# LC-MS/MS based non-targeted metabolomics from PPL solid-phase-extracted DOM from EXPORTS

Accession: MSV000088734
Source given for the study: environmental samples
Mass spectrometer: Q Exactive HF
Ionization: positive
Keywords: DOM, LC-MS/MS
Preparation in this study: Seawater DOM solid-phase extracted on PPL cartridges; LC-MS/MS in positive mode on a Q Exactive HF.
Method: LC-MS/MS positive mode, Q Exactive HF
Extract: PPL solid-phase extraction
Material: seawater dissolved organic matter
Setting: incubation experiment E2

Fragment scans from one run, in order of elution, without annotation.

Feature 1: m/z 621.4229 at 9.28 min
ProductMz & RA % \\
74.0970 & 100 \\
147.1863 & 9 \\
183.1624 & 52 \\
185.1598 & 12 \\

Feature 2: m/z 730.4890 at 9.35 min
ProductMz & RA % \\
74.0971 & 100 \\
147.1857 & 16 \\
183.1624 & 96 \\
185.1593 & 18 \\
225.2228 & 3 \\
292.2292 & 5 \\

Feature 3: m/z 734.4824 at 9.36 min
ProductMz & RA % \\
74.0970 & 100 \\
76.0512 & 5 \\
147.1862 & 12 \\
183.1626 & 43 \\
185.1595 & 42 \\
206.8066 & 6 \\
219.0717 & 16 \\
279.1196 & 6 \\
303.3284 & 5 \\
395.6658 & 5 \\

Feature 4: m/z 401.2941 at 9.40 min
ProductMz & RA % \\
74.0971 & 100 \\
147.1861 & 4 \\
183.1623 & 12 \\
343.1297 & 10 \\

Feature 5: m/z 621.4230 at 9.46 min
ProductMz & RA % \\
74.0970 & 100 \\
147.1859 & 8 \\
183.1624 & 54 \\
185.1597 & 10 \\

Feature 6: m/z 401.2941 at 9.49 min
ProductMz & RA % \\
74.0970 & 100 \\
80.9483 & 7 \\
147.1857 & 6 \\
183.1626 & 10 \\
343.1328 & 17 \\
401.2918 & 4 \\

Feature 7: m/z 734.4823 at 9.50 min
ProductMz & RA % \\
74.0971 & 100 \\
97.9370 & 5 \\
147.1855 & 8 \\
183.1625 & 51 \\
185.1594 & 44 \\
403.7270 & 6 \\
542.2189 & 5 \\
572.0236 & 6 \\

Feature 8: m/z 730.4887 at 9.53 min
ProductMz & RA % \\
74.0970 & 100 \\
147.1857 & 14 \\
183.1624 & 90 \\
185.1584 & 14 \\
292.2279 & 5 \\
294.2242 & 4 \\
303.3244 & 7 \\

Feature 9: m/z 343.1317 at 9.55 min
ProductMz & RA % \\
66.0899 & 5 \\
74.0966 & 8 \\
95.0861 & 8 \\
131.0495 & 9 \\
135.9745 & 6 \\
303.3301 & 10 \\
343.1321 & 100 \\

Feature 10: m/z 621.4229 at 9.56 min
ProductMz & RA % \\
74.0970 & 100 \\
147.1857 & 9 \\
183.1624 & 46 \\
185.1600 & 13 \\
219.2392 & 9 \\

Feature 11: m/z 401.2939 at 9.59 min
ProductMz & RA % \\
74.0970 & 100 \\
80.9485 & 4 \\
147.1852 & 5 \\
183.1618 & 11 \\
217.2559 & 8 \\
343.1336 & 16 \\

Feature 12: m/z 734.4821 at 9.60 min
ProductMz & RA % \\
74.0971 & 100 \\
183.1620 & 48 \\
185.1596 & 45 \\
223.0857 & 7 \\
223.1066 & 10 \\
341.1153 & 6 \\
381.8533 & 7 \\
404.7856 & 6 \\

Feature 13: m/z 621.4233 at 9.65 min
ProductMz & RA % \\
74.0971 & 100 \\
147.1856 & 7 \\
183.1623 & 44 \\
185.1588 & 14 \\
219.9028 & 6 \\
621.4185 & 19 \\

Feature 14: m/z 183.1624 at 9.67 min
ProductMz & RA % \\
56.9428 & 9 \\
57.0707 & 11 \\
72.9376 & 12 \\
74.0971 & 100 \\
105.0337 & 7 \\
113.9641 & 54 \\
118.9675 & 11 \\
131.9744 & 26 \\
141.9585 & 8 \\
159.9693 & 13 \\

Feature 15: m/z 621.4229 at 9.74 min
ProductMz & RA % \\
74.0970 & 100 \\
147.1861 & 7 \\
183.1622 & 45 \\
185.1597 & 10 \\
219.0749 & 10 \\

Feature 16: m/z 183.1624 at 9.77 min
ProductMz & RA % \\
57.0706 & 10 \\
72.9379 & 16 \\
74.0971 & 100 \\
105.0341 & 11 \\
113.9640 & 68 \\
118.9678 & 19 \\
131.9744 & 30 \\
141.9591 & 10 \\
154.9903 & 9 \\
159.9692 & 16 \\

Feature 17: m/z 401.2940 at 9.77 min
ProductMz & RA % \\
67.9106 & 3 \\
74.0971 & 100 \\
80.9481 & 7 \\
147.1850 & 4 \\
183.1618 & 17 \\
219.8824 & 7 \\
343.1314 & 30 \\
401.2884 & 13 \\

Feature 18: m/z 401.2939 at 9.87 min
ProductMz & RA % \\
74.0970 & 100 \\
80.9484 & 15 \\
183.1629 & 9 \\
223.2772 & 7 \\
303.3124 & 3 \\
343.1315 & 47 \\

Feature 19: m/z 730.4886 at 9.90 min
ProductMz & RA % \\
74.0971 & 100 \\
147.1860 & 14 \\
183.1624 & 81 \\
185.1600 & 16 \\
292.2292 & 6 \\
605.4257 & 4 \\
650.4556 & 3 \\

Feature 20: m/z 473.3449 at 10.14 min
ProductMz & RA % \\
57.0708 & 4 \\
74.0970 & 11 \\
80.9486 & 3 \\
261.1308 & 6 \\
303.3203 & 7 \\
319.1336 & 5 \\
409.1737 & 8 \\
473.3476 & 100 \\

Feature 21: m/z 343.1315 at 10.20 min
ProductMz & RA % \\
109.1016 & 4 \\
114.0299 & 4 \\
144.9344 & 4 \\
147.1170 & 15 \\
157.1880 & 4 \\
221.9099 & 8 \\
343.1315 & 100 \\

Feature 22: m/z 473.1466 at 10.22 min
ProductMz & RA % \\
74.0966 & 4 \\
303.3339 & 3 \\
409.1747 & 100 \\
415.3025 & 9 \\
473.1467 & 92 \\

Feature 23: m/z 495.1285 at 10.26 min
ProductMz & RA % \\
57.0708 & 6 \\
74.0972 & 15 \\
89.0604 & 10 \\
124.9375 & 13 \\
133.0867 & 6 \\
331.1049 & 12 \\
388.4770 & 5 \\
401.1469 & 7 \\
431.1593 & 6 \\
495.1288 & 100 \\

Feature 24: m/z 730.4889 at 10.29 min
ProductMz & RA % \\
74.0970 & 100 \\
147.1856 & 14 \\
183.1624 & 95 \\
185.1594 & 16 \\
216.8816 & 4 \\
216.9069 & 11 \\
292.2285 & 3 \\
303.3133 & 4 \\
650.4522 & 3 \\

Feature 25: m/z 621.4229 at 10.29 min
ProductMz & RA % \\
74.0970 & 100 \\
147.1859 & 11 \\
183.1624 & 50 \\
185.1588 & 14 \\
216.9880 & 11 \\
303.3322 & 4 \\
621.4229 & 4 \\

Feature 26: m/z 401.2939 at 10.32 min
ProductMz & RA % \\
74.0971 & 100 \\
80.9483 & 4 \\
147.1853 & 3 \\
183.1627 & 11 \\
220.1194 & 6 \\
343.1306 & 12 \\

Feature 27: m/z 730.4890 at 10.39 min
ProductMz & RA % \\
74.0971 & 100 \\
147.1855 & 14 \\
183.1624 & 83 \\
185.1593 & 14 \\
292.2297 & 3 \\

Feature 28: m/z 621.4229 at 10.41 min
ProductMz & RA % \\
74.0970 & 100 \\
147.1863 & 11 \\
183.1624 & 51 \\
185.1591 & 16 \\
217.9504 & 11 \\
303.3303 & 4 \\
621.4178 & 6 \\

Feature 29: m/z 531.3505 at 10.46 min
ProductMz & RA % \\
57.9165 & 13 \\
59.0374 & 16 \\
59.0418 & 25 \\
74.0969 & 24 \\
123.1564 & 13 \\
135.9172 & 14 \\
218.1779 & 68 \\
303.3217 & 25 \\
473.3435 & 100 \\
523.4090 & 13 \\

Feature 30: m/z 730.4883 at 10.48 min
ProductMz & RA % \\
74.0970 & 100 \\
147.1855 & 12 \\
183.1624 & 93 \\
185.1594 & 17 \\
217.1133 & 5 \\
292.2276 & 3 \\

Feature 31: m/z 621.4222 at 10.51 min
ProductMz & RA % \\
74.0970 & 100 \\
147.1853 & 8 \\
183.1624 & 39 \\
185.1594 & 10 \\
218.1160 & 5 \\
218.1413 & 6 \\
303.3289 & 4 \\

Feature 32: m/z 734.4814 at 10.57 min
ProductMz & RA % \\
74.0970 & 100 \\
75.1004 & 4 \\
80.9485 & 4 \\
147.1853 & 13 \\
183.1623 & 58 \\
184.1655 & 4 \\
185.1594 & 59 \\
294.2249 & 4 \\
432.1110 & 3 \\

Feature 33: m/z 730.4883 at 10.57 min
ProductMz & RA % \\
74.0971 & 100 \\
147.1858 & 16 \\
183.1624 & 92 \\
185.1592 & 17 \\
292.2276 & 4 \\

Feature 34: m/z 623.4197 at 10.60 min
ProductMz & RA % \\
74.0970 & 100 \\
147.1858 & 10 \\
183.1624 & 41 \\
185.1593 & 26 \\
217.7863 & 7 \\

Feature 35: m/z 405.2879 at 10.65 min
ProductMz & RA % \\
74.0970 & 100 \\
183.1634 & 3 \\
185.1583 & 7 \\
276.9287 & 4 \\
303.3231 & 5 \\
310.7557 & 3 \\
383.0265 & 3 \\

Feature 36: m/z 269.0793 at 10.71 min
ProductMz & RA % \\
69.0703 & 6 \\
80.9480 & 5 \\
81.0703 & 5 \\
142.9386 & 100 \\
257.2608 & 4 \\
269.0790 & 40 \\

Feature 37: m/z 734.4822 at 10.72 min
ProductMz & RA % \\
74.0970 & 100 \\
126.9333 & 3 \\
147.1853 & 11 \\
183.1623 & 34 \\
185.1591 & 39 \\

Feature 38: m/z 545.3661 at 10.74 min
ProductMz & RA % \\
74.0973 & 19 \\
136.8500 & 6 \\
303.3144 & 6 \\
345.8729 & 8 \\
357.8156 & 6 \\
443.1203 & 6 \\
545.3622 & 100 \\

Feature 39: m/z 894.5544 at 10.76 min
ProductMz & RA % \\
68.0446 & 6 \\
74.0970 & 85 \\
80.9482 & 5 \\
147.1859 & 19 \\
183.1623 & 100 \\
185.1591 & 30 \\
292.2289 & 7 \\
401.2959 & 16 \\
403.2915 & 21 \\
405.2840 & 5 \\

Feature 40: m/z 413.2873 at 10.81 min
ProductMz & RA % \\
64.9310 & 4 \\
74.0968 & 10 \\
153.9247 & 4 \\
217.9526 & 17 \\
222.1113 & 3 \\
237.0856 & 3 \\
303.3202 & 6 \\
413.2813 & 100 \\

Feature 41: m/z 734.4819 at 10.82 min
ProductMz & RA % \\
74.0970 & 100 \\
75.1003 & 3 \\
147.1860 & 12 \\
183.1624 & 58 \\
184.1655 & 4 \\
185.1593 & 52 \\
294.2245 & 4 \\
303.3371 & 3 \\

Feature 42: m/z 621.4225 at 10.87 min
ProductMz & RA % \\
74.0970 & 100 \\
147.1857 & 10 \\
183.1624 & 53 \\
185.1593 & 12 \\

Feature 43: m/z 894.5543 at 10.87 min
ProductMz & RA % \\
74.0970 & 99 \\
147.1855 & 18 \\
183.1624 & 100 \\
185.1593 & 34 \\
292.2301 & 6 \\
294.2261 & 6 \\
401.2940 & 15 \\
403.2910 & 23 \\
405.2926 & 3 \\

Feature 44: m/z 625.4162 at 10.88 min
ProductMz & RA % \\
74.0970 & 100 \\
75.1003 & 3 \\
147.1858 & 9 \\
183.1624 & 23 \\
185.1592 & 29 \\
218.0134 & 4 \\

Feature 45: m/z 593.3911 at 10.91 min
ProductMz & RA % \\
74.0970 & 100 \\
147.1853 & 9 \\
183.1623 & 52 \\
185.1592 & 15 \\
310.3104 & 10 \\

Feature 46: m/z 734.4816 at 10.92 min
ProductMz & RA % \\
74.0970 & 100 \\
147.1856 & 15 \\
183.1623 & 59 \\
184.1664 & 4 \\
185.1593 & 55 \\
294.2251 & 5 \\

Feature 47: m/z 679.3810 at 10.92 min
ProductMz & RA % \\
74.0970 & 100 \\
96.0790 & 4 \\
132.0552 & 60 \\
134.0524 & 13 \\
183.1625 & 15 \\
205.1438 & 10 \\
217.8219 & 6 \\
241.1212 & 9 \\
350.1852 & 5 \\
352.1820 & 5 \\

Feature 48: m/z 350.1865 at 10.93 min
ProductMz & RA % \\
57.0705 & 3 \\
74.0971 & 100 \\
96.0787 & 19 \\
132.0552 & 61 \\

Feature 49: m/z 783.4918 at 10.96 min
ProductMz & RA % \\
74.0970 & 86 \\
147.1857 & 12 \\
183.1624 & 100 \\
185.1592 & 16 \\
292.2276 & 7 \\
401.2927 & 11 \\
403.2915 & 9 \\

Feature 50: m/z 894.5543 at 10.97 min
ProductMz & RA % \\
74.0970 & 79 \\
147.1855 & 17 \\
183.1623 & 100 \\
185.1594 & 28 \\
292.2277 & 6 \\
294.2259 & 5 \\
401.2935 & 13 \\
403.2904 & 20 \\
405.2882 & 3 \\

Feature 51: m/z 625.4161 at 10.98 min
ProductMz & RA % \\
74.0970 & 100 \\
147.1855 & 10 \\
183.1624 & 23 \\
185.1593 & 33 \\

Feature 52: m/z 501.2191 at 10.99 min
ProductMz & RA % \\
74.0970 & 100 \\
88.4102 & 4 \\
90.5873 & 3 \\
116.1807 & 3 \\
179.5947 & 3 \\
183.1617 & 4 \\
217.5632 & 20 \\

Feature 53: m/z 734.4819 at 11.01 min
ProductMz & RA % \\
74.0970 & 100 \\
147.1857 & 13 \\
183.1623 & 52 \\
184.1655 & 4 \\
185.1593 & 52 \\
294.2263 & 3 \\

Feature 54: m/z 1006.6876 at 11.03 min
ProductMz & RA % \\
74.0971 & 100 \\
183.1634 & 11 \\
184.1653 & 3 \\
185.1598 & 7 \\
386.2727 & 9 \\
403.2943 & 3 \\
459.3615 & 22 \\

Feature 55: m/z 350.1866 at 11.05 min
ProductMz & RA % \\
74.0971 & 100 \\
81.0704 & 3 \\
96.0788 & 15 \\
132.0553 & 83 \\
220.1522 & 8 \\

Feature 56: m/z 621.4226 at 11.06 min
ProductMz & RA % \\
74.0971 & 100 \\
147.1857 & 9 \\
183.1624 & 52 \\
185.1594 & 13 \\

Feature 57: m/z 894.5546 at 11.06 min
ProductMz & RA % \\
74.0971 & 83 \\
147.1858 & 17 \\
183.1624 & 100 \\
185.1593 & 28 \\
292.2273 & 6 \\
294.2243 & 7 \\
401.2941 & 15 \\
403.2913 & 23 \\
405.2884 & 5 \\

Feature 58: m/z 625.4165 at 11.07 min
ProductMz & RA % \\
74.0970 & 100 \\
75.1003 & 3 \\
147.1858 & 9 \\
183.1624 & 27 \\
185.1595 & 38 \\

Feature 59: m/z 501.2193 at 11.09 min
ProductMz & RA % \\
56.7128 & 3 \\
74.0970 & 100 \\
183.1619 & 3 \\
218.2970 & 14 \\

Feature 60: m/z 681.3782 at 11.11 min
ProductMz & RA % \\
57.0706 & 5 \\
74.0971 & 100 \\
96.0789 & 6 \\
132.0552 & 52 \\
134.0522 & 25 \\
183.1625 & 10 \\
185.1598 & 5 \\
205.1442 & 7 \\
243.1184 & 5 \\
352.1851 & 6 \\

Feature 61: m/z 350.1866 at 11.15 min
ProductMz & RA % \\
73.9075 & 3 \\
74.0970 & 100 \\
77.0860 & 3 \\
96.0791 & 15 \\
132.0552 & 72 \\
176.0226 & 4 \\
197.9926 & 4 \\
216.8938 & 27 \\
217.1901 & 3 \\
303.3356 & 7 \\

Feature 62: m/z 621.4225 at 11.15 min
ProductMz & RA % \\
74.0970 & 100 \\
147.1856 & 10 \\
183.1623 & 58 \\
185.1593 & 15 \\

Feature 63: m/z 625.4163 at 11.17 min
ProductMz & RA % \\
74.0970 & 100 \\
75.1006 & 4 \\
147.1858 & 11 \\
183.1622 & 26 \\
185.1594 & 40 \\

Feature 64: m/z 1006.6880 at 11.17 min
ProductMz & RA % \\
74.0970 & 100 \\
183.1632 & 6 \\
386.2715 & 10 \\
459.3619 & 18 \\

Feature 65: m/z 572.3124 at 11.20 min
ProductMz & RA % \\
74.0970 & 100 \\
89.0598 & 5 \\
96.0787 & 12 \\
132.0552 & 77 \\
134.0522 & 55 \\
183.1627 & 9 \\
185.1594 & 7 \\
205.1445 & 6 \\
207.1425 & 6 \\
303.3318 & 5 \\

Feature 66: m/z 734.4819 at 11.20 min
ProductMz & RA % \\
74.0970 & 100 \\
142.1592 & 4 \\
147.1857 & 13 \\
183.1624 & 51 \\
184.1659 & 4 \\
185.1593 & 48 \\
294.2250 & 4 \\

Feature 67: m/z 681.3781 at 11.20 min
ProductMz & RA % \\
74.0970 & 100 \\
75.1003 & 5 \\
132.0552 & 43 \\
134.0521 & 20 \\
183.1625 & 8 \\
185.1598 & 5 \\
205.1438 & 5 \\
241.1205 & 5 \\
243.1178 & 5 \\
352.1836 & 6 \\

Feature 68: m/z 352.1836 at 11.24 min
ProductMz & RA % \\
69.9454 & 3 \\
74.0970 & 100 \\
96.0789 & 18 \\
132.0554 & 43 \\
134.0524 & 24 \\
218.9909 & 12 \\
229.2402 & 3 \\
274.0428 & 4 \\
300.7859 & 3 \\

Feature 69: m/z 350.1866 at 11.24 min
ProductMz & RA % \\
74.0971 & 100 \\
96.0789 & 17 \\
100.9626 & 4 \\
132.0554 & 62 \\
139.9881 & 3 \\
218.8996 & 14 \\

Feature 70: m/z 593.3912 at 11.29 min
ProductMz & RA % \\
74.0971 & 100 \\
100.8988 & 5 \\
125.0601 & 4 \\
147.1853 & 11 \\
154.8427 & 5 \\
183.1622 & 51 \\
185.1588 & 6 \\
208.0865 & 5 \\
303.3158 & 10 \\
508.1186 & 5 \\

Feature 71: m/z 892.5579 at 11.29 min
ProductMz & RA % \\
69.9651 & 5 \\
74.0971 & 86 \\
147.1858 & 15 \\
183.1625 & 100 \\
185.1595 & 16 \\
202.9877 & 6 \\
401.2941 & 22 \\
403.2887 & 18 \\
809.6500 & 6 \\

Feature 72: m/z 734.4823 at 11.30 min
ProductMz & RA % \\
57.0707 & 3 \\
74.0971 & 100 \\
142.1585 & 5 \\
147.1856 & 12 \\
183.1625 & 48 \\
184.1661 & 4 \\
185.1595 & 50 \\
294.2269 & 4 \\
303.3132 & 4 \\
303.3503 & 4 \\

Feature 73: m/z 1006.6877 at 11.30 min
ProductMz & RA % \\
74.0971 & 100 \\
75.1005 & 3 \\
303.3243 & 7 \\
386.2708 & 12 \\
459.3614 & 20 \\

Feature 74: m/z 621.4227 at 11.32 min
ProductMz & RA % \\
74.0971 & 100 \\
147.1858 & 11 \\
183.1624 & 57 \\
185.1595 & 13 \\

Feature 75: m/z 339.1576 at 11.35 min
ProductMz & RA % \\
142.9388 & 100 \\
217.2337 & 26 \\
257.1897 & 8 \\
303.3349 & 7 \\
332.1215 & 4 \\
339.1583 & 47 \\

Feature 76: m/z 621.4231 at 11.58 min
ProductMz & RA % \\
74.0970 & 100 \\
109.9137 & 5 \\
143.9007 & 5 \\
147.1855 & 9 \\
176.9483 & 5 \\
183.1624 & 60 \\
185.1595 & 14 \\
208.1012 & 6 \\
303.3441 & 6 \\

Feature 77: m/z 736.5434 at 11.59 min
ProductMz & RA % \\
57.0706 & 14 \\
74.0970 & 100 \\
357.1481 & 5 \\
439.2027 & 6 \\
495.2669 & 11 \\
551.3270 & 5 \\
607.3878 & 4 \\

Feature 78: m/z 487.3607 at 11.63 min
ProductMz & RA % \\
54.9013 & 4 \\
64.9777 & 7 \\
74.0971 & 32 \\
80.9484 & 5 \\
106.9447 & 6 \\
219.1618 & 16 \\
241.8732 & 5 \\
283.7168 & 4 \\
487.3621 & 100 \\

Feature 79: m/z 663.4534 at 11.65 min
ProductMz & RA % \\
55.0285 & 5 \\
57.0706 & 23 \\
74.0968 & 7 \\
327.0780 & 45 \\
383.1410 & 56 \\
439.2033 & 69 \\
495.2658 & 100 \\
551.3283 & 43 \\
607.3883 & 10 \\
663.4628 & 18 \\

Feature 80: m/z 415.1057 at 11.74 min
ProductMz & RA % \\
80.9483 & 24 \\
82.9458 & 3 \\
217.1181 & 11 \\
303.3167 & 4 \\
357.1471 & 100 \\
357.1978 & 4 \\
398.1724 & 5 \\

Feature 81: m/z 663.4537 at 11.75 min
ProductMz & RA % \\
55.0284 & 4 \\
57.0706 & 26 \\
251.0464 & 6 \\
327.0778 & 37 \\
383.1404 & 51 \\
439.2030 & 67 \\
495.2656 & 100 \\
551.3286 & 30 \\
607.3882 & 5 \\
663.4587 & 14 \\

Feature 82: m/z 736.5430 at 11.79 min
ProductMz & RA % \\
57.0706 & 12 \\
74.0971 & 100 \\
383.1400 & 5 \\
439.2034 & 7 \\
495.2659 & 10 \\
551.3267 & 6 \\
607.3894 & 3 \\

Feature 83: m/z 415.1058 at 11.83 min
ProductMz & RA % \\
80.9483 & 25 \\
82.9453 & 7 \\
303.3284 & 5 \\
357.1466 & 100 \\
398.1731 & 6 \\

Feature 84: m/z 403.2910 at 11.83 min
ProductMz & RA % \\
74.0971 & 100 \\
80.9484 & 16 \\
82.9453 & 13 \\
89.8940 & 4 \\
129.9871 & 4 \\
183.1622 & 11 \\
185.1592 & 5 \\
269.8072 & 4 \\
295.0334 & 4 \\
386.9052 & 4 \\

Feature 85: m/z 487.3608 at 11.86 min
ProductMz & RA % \\
74.0972 & 30 \\
140.0240 & 4 \\
218.0670 & 18 \\
303.3393 & 6 \\
487.3609 & 100 \\

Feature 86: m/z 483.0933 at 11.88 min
ProductMz & RA % \\
80.9485 & 19 \\
89.0602 & 7 \\
90.9774 & 8 \\
96.0881 & 6 \\
277.0448 & 5 \\
303.3365 & 7 \\
357.1003 & 8 \\
357.1468 & 100 \\
357.1925 & 10 \\
430.0200 & 5 \\

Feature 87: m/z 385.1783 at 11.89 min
ProductMz & RA % \\
59.9015 & 6 \\
64.9778 & 6 \\
216.9689 & 20 \\
216.9955 & 22 \\
303.3358 & 13 \\
385.1799 & 100 \\

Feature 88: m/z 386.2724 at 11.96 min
ProductMz & RA % \\
57.0705 & 13 \\
74.0970 & 100 \\

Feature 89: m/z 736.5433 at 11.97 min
ProductMz & RA % \\
57.0707 & 12 \\
74.0970 & 100 \\
213.8617 & 3 \\
303.3452 & 5 \\
357.1481 & 12 \\
439.2036 & 6 \\
495.2697 & 8 \\
599.3388 & 4 \\
607.3965 & 4 \\

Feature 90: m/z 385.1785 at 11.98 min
ProductMz & RA % \\
74.0967 & 9 \\
131.0555 & 7 \\
216.8957 & 41 \\
216.9221 & 20 \\
303.3257 & 15 \\
335.9356 & 7 \\
342.0251 & 7 \\
358.3642 & 7 \\
385.1786 & 100 \\

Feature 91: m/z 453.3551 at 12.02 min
ProductMz & RA % \\
98.1076 & 4 \\
159.0306 & 4 \\
250.1478 & 5 \\
303.3296 & 6 \\
385.1786 & 23 \\
453.3544 & 100 \\

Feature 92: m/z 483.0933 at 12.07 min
ProductMz & RA % \\
80.9484 & 20 \\
89.0600 & 4 \\
89.9236 & 3 \\
90.9771 & 6 \\
272.8447 & 4 \\
303.3195 & 6 \\
357.1471 & 100 \\
357.1979 & 5 \\
368.1446 & 4 \\
398.1740 & 7 \\

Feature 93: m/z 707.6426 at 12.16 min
ProductMz & RA % \\
74.0969 & 14 \\
199.9064 & 4 \\
357.1431 & 8 \\
707.6412 & 100 \\

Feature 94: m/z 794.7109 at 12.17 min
ProductMz & RA % \\
74.0971 & 11 \\
129.9877 & 4 \\
145.0152 & 4 \\
335.1664 & 7 \\
357.1470 & 7 \\
492.5041 & 5 \\
513.4386 & 58 \\
794.7093 & 100 \\

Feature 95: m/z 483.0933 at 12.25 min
ProductMz & RA % \\
61.0862 & 4 \\
80.9483 & 18 \\
82.9455 & 4 \\
90.9766 & 4 \\
106.1249 & 3 \\
303.3294 & 10 \\
343.2840 & 4 \\
357.1469 & 100 \\
360.3659 & 4 \\
452.1797 & 4 \\

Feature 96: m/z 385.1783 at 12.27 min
ProductMz & RA % \\
74.0975 & 8 \\
311.2533 & 8 \\
385.1804 & 100 \\

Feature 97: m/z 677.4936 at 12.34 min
ProductMz & RA % \\
57.0708 & 4 \\
74.0971 & 100 \\
80.9486 & 3 \\
129.9874 & 3 \\
233.9026 & 4 \\
303.3191 & 4 \\
357.1479 & 10 \\
358.1490 & 4 \\

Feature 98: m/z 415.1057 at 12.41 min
ProductMz & RA % \\
80.9484 & 19 \\
82.9455 & 5 \\
171.0143 & 3 \\
357.1468 & 100 \\
357.1984 & 4 \\
398.1743 & 4 \\

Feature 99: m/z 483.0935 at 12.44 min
ProductMz & RA % \\
74.0974 & 6 \\
80.9483 & 22 \\
82.9453 & 6 \\
90.9772 & 6 \\
265.7022 & 6 \\
270.7993 & 6 \\
303.3111 & 14 \\
357.1469 & 100 \\
470.3978 & 6 \\

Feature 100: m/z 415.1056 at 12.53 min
ProductMz & RA % \\
64.9780 & 7 \\
74.9229 & 5 \\
80.9486 & 25 \\
82.9454 & 14 \\
90.9772 & 8 \\
208.0929 & 4 \\
218.9228 & 4 \\
351.0708 & 5 \\
357.1473 & 100 \\
398.1695 & 5 \\

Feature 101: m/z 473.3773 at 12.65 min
ProductMz & RA % \\
74.0971 & 100 \\
80.9481 & 10 \\
82.9455 & 6 \\
90.9775 & 6 \\
154.8376 & 5 \\
219.9026 & 21 \\
289.9686 & 5 \\
303.3207 & 7 \\
357.1488 & 11 \\

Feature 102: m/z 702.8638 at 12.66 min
ProductMz & RA % \\
66.9546 & 5 \\
90.9771 & 63 \\
129.9875 & 25 \\
156.1746 & 10 \\
158.9642 & 57 \\
226.9516 & 100 \\
236.9817 & 6 \\
303.3342 & 5 \\
330.8692 & 5 \\
371.1642 & 12 \\

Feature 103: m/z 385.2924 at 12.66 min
ProductMz & RA % \\
119.9987 & 5 \\
129.9881 & 7 \\
291.0788 & 5 \\
385.2936 & 100 \\

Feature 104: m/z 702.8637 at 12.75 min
ProductMz & RA % \\
90.9771 & 68 \\
129.9881 & 22 \\
156.1750 & 9 \\
158.9642 & 65 \\
226.9518 & 100 \\
265.9619 & 7 \\
319.3450 & 5 \\
371.1621 & 13 \\
644.5914 & 5 \\
647.6630 & 5 \\

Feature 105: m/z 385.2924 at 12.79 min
ProductMz & RA % \\
64.9778 & 6 \\
82.9452 & 6 \\
174.0767 & 6 \\
317.1351 & 7 \\
332.6613 & 6 \\
381.1166 & 5 \\
385.2937 & 100 \\

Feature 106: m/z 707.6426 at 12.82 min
ProductMz & RA % \\
53.0244 & 4 \\
74.0968 & 5 \\
129.9366 & 4 \\
216.8941 & 27 \\
216.9198 & 6 \\
301.9866 & 4 \\
303.3162 & 7 \\
303.3498 & 4 \\
421.3159 & 4 \\
707.6404 & 100 \\

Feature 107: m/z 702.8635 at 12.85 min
ProductMz & RA % \\
80.9484 & 8 \\
90.9772 & 70 \\
101.9182 & 5 \\
129.9878 & 22 \\
139.8456 & 5 \\
158.9643 & 68 \\
226.9517 & 100 \\
243.1987 & 5 \\
371.1646 & 14 \\
427.9645 & 6 \\

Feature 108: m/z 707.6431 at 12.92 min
ProductMz & RA % \\
74.0971 & 10 \\
217.8226 & 23 \\
303.3314 & 7 \\
332.1261 & 5 \\
591.3205 & 5 \\
707.6417 & 100 \\

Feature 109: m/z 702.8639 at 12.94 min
ProductMz & RA % \\
62.9823 & 6 \\
90.9772 & 80 \\
129.9878 & 23 \\
158.9643 & 63 \\
226.9515 & 100 \\
265.9608 & 6 \\
303.3146 & 7 \\
362.9250 & 6 \\
371.1632 & 19 \\
577.4365 & 5 \\

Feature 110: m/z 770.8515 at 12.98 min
ProductMz & RA % \\
90.9770 & 57 \\
129.9879 & 17 \\
158.9641 & 63 \\
226.9514 & 100 \\
255.9359 & 6 \\
265.9615 & 7 \\
294.9384 & 7 \\
353.7976 & 6 \\
362.9297 & 9 \\
371.1613 & 17 \\

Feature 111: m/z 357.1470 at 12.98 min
ProductMz & RA % \\
50.0061 & 4 \\
217.9546 & 18 \\
240.8738 & 4 \\
267.0219 & 3 \\
357.1469 & 100 \\

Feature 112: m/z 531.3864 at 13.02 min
ProductMz & RA % \\
74.0970 & 5 \\
90.9769 & 6 \\
151.0919 & 4 \\
217.8122 & 13 \\
217.8382 & 12 \\
303.3380 & 8 \\
531.3873 & 100 \\

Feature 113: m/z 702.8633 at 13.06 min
ProductMz & RA % \\
90.9772 & 68 \\
129.9874 & 16 \\
158.9641 & 63 \\
216.9708 & 30 \\
226.9265 & 5 \\
226.9517 & 100 \\
294.9384 & 5 \\
303.3333 & 8 \\
362.9249 & 5 \\
371.1626 & 12 \\

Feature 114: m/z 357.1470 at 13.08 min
ProductMz & RA % \\
52.9909 & 4 \\
185.9106 & 4 \\
219.8568 & 5 \\
303.3243 & 12 \\
357.1475 & 100 \\

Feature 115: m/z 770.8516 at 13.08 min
ProductMz & RA % \\
74.0971 & 6 \\
90.9771 & 72 \\
129.9877 & 17 \\
158.9642 & 60 \\
226.9516 & 100 \\
265.9628 & 6 \\
303.3092 & 6 \\
303.3428 & 7 \\
362.9256 & 6 \\
371.1637 & 11 \\

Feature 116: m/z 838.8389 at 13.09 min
ProductMz & RA % \\
90.9771 & 47 \\
129.9878 & 16 \\
158.9644 & 51 \\
226.9515 & 100 \\
265.9628 & 7 \\
303.3186 & 12 \\
362.9275 & 15 \\
371.1629 & 12 \\
430.9089 & 7 \\
716.1304 & 7 \\

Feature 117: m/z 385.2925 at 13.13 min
ProductMz & RA % \\
61.9045 & 5 \\
112.0749 & 5 \\
322.0431 & 5 \\
385.2935 & 100 \\

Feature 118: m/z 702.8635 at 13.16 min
ProductMz & RA % \\
90.9772 & 82 \\
129.9879 & 17 \\
158.9641 & 70 \\
217.0552 & 16 \\
217.0817 & 12 \\
226.9515 & 100 \\
265.9620 & 6 \\
303.3280 & 8 \\
362.9276 & 8 \\
371.1623 & 19 \\
